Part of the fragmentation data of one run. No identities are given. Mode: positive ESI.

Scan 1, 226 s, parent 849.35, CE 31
698.75 999
707.25 561
641.90 403
690.27 399
633.20 372
767.84 351
689.31 314
642.66 303
579.18 281
836.88 280
708.24 185
748.19 167
699.69 156
562.14 140
784.17 140
767.08 139
544.09 122
551.12 121

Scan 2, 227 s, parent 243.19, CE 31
172.10 999
200.10 755
198.10 716
225.90 314
216.07 154
199.30 140
243.09 136
173.18 102
201.17 79

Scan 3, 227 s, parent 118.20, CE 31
72.10 999

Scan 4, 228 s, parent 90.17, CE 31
72.10 999
62.09 648
61.29 311
73.15 72

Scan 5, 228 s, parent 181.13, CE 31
134.12 999
133.17 631
135.11 253
148.99 220
163.02 50
132.30 44
161.97 42

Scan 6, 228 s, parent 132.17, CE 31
86.22 999

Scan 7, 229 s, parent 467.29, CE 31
450.27 999
458.66 305
273.51 98
251.54 90
295.51 67
229.67 64
317.50 64
414.65 48
436.82 46

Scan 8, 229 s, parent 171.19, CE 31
89.07 999
72.09 114
153.07 54
152.08 42

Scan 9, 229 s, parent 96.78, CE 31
79.09 999
69.07 611
55.14 421
97.06 74
68.19 64

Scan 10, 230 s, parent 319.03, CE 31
300.22 999
272.17 313
167.16 111
301.23 97
273.17 60

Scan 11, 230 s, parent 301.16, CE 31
134.13 999
133.17 414
271.18 77

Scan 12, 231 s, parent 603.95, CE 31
302.06 999
303.11 657
301.04 338
584.99 138
455.08 126
304.23 97
559.17 83
272.13 82
583.98 67
528.79 60
557.97 58
331.16 56
435.42 54
436.29 54
300.10 53
333.11 52
586.11 51
273.21 48

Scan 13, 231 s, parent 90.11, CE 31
61.83 999
72.00 990
60.71 165
57.14 52

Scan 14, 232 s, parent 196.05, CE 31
150.08 999
163.96 149

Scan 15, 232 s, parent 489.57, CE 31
472.31 999
480.64 272
251.61 132
273.49 129
295.58 121
229.53 82
458.72 65
436.69 64
221.05 52
317.47 41

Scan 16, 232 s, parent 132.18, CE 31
86.10 999

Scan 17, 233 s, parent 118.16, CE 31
72.15 999

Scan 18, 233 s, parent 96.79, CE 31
69.08 999
79.16 853
55.13 208

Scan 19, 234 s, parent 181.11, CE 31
134.15 999
133.10 574
148.99 235
135.09 203
163.07 62

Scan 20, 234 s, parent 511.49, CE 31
494.28 999
273.55 160
251.56 147
458.83 136
480.76 117
502.70 116
295.53 107
229.55 93
221.19 67
265.05 50
317.47 47
339.56 43
207.58 42
177.04 42

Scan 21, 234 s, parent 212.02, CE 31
193.21 999
194.05 745
149.14 509
195.08 294
179.04 211
177.18 210
183.11 172
166.14 161
180.12 130
167.16 122
150.11 121
165.28 117
175.18 109
151.23 99
184.06 88
169.10 76
105.21 61
181.10 61

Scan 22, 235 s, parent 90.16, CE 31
61.80 999
72.12 851
60.53 121

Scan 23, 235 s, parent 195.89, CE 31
163.95 999
163.19 195
150.10 98
177.09 79
178.07 62

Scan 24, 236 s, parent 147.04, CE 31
128.09 999
129.04 966
86.11 906
118.05 481
85.08 421
100.17 404
101.15 252
115.05 196
102.12 167
119.14 155
130.11 118
105.15 108
102.99 90
88.21 74
87.06 61
127.05 58
114.44 54
74.16 48

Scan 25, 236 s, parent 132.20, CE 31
86.12 999

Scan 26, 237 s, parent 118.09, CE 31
72.09 999

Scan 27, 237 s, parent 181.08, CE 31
134.14 999
133.14 609
148.96 291
135.09 202
163.10 113
162.04 42

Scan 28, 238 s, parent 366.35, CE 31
320.31 999
321.28 214
264.24 92
322.32 78
293.25 69
292.23 55
305.28 45

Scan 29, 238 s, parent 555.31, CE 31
538.29 999
524.74 190
273.65 175
229.75 162
295.64 146
251.60 135
221.09 124
502.87 119
242.97 71
177.11 66
273.03 64
317.50 64
265.16 54
493.53 54
339.43 48
199.04 43
207.54 42
480.76 42

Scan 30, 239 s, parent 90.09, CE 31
72.03 999
62.12 663
61.48 391
60.35 71
57.22 68

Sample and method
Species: Rattus norvegicus
Acquired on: Thermo Q Exactive Orbitrap
Sample: method: positive mode, reversed phase C18-PFP; material: brain tissue; chromatography: Reversed phase; ACE Excel 2 C18-PFP (100 x 2.1mm, 2um)
Dataset: Cocaine administration and withdrawal
